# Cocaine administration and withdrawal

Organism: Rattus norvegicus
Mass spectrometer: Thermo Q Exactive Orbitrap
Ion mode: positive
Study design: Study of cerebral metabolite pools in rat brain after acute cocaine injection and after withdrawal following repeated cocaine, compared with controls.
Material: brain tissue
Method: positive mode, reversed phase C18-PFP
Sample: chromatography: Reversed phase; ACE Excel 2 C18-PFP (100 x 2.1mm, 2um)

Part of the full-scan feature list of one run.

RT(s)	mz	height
163	597.9	4.6e4
163	724.6	4.4e4
163	212.2	4.2e4
163	466.5	3.9e4
163	898.3	3.4e4
163	558.1	3.3e4
163	232.2	3.1e4
164	539.6	6.1e4
164	637.4	3.6e4
164	518.6	3.4e4
164	460.8	3.4e4
164	681.0	3.1e4
164	367.0	5.5e4
164	977.5	5.4e4
164	850.6	3.6e4
164	289.1	3.5e4
164	243.1	9.6e4
164	939.3	7.7e4
164	156.2	7.2e4
164	348.1	7.1e4
164	230.9	6.5e4
164	330.9	5.9e4
164	801.4	5.0e4
164	347.3	4.9e4
164	260.0	4.8e4
164	349.9	4.4e4
164	722.9	4.1e4
164	346.0	3.9e4
164	385.4	3.6e4
164	386.3	3.5e4
164	230.3	3.3e4
164	353.1	3.2e4
165	367.8	1.2e5
165	398.0	1.2e5
165	560.1	1.1e5
165	573.6	9.4e4
165	351.0	8.7e4
165	859.9	6.5e4
165	865.3	5.0e4
165	902.0	4.8e4
165	231.3	4.4e4
165	722.1	3.8e4
165	796.0	3.8e4
165	822.3	3.3e4
165	272.8	3.2e4
165	438.9	3.2e4
165	559.4	1.2e5
165	745.5	4.6e4
165	856.2	4.4e4
165	661.3	3.5e4
165	458.8	3.4e4
165	570.8	3.3e4
165	380.0	3.1e4
166	865.8	1.2e5
166	464.5	6.0e4
166	696.9	5.9e4
166	980.7	4.6e4
166	717.5	4.6e4
166	863.4	4.5e4
166	895.5	4.4e4
166	719.2	4.4e4
166	958.6	4.0e4
166	882.2	3.8e4
166	658.6	3.7e4
166	778.8	3.5e4
166	430.5	3.3e4
166	705.0	3.3e4
166	760.4	3.1e4
166	533.2	3.0e4
166	438.0	1.0e5
166	648.2	8.1e4
166	535.9	7.2e4
166	152.2	4.5e4
166	726.5	4.4e4
166	702.1	4.3e4
166	845.7	3.4e4
166	527.1	3.2e4
166	815.1	9.4e4
166	669.5	8.2e4
166	947.5	5.3e4
166	830.5	5.1e4
166	882.6	4.7e4
166	407.3	4.3e4
166	555.0	3.3e4
166	543.9	3.2e4
166	565.8	3.1e4
167	149.1	9.2e4
167	669.9	9.2e4
167	618.5	7.3e4
167	660.4	4.9e4
167	561.7	4.4e4
167	556.1	3.8e4
167	496.2	3.5e4
167	564.3	4.3e4
167	659.9	4.0e4
167	842.1	3.8e4
167	673.3	3.6e4
167	470.5	3.3e4
167	340.3	3.2e4
167	332.2	3.1e4
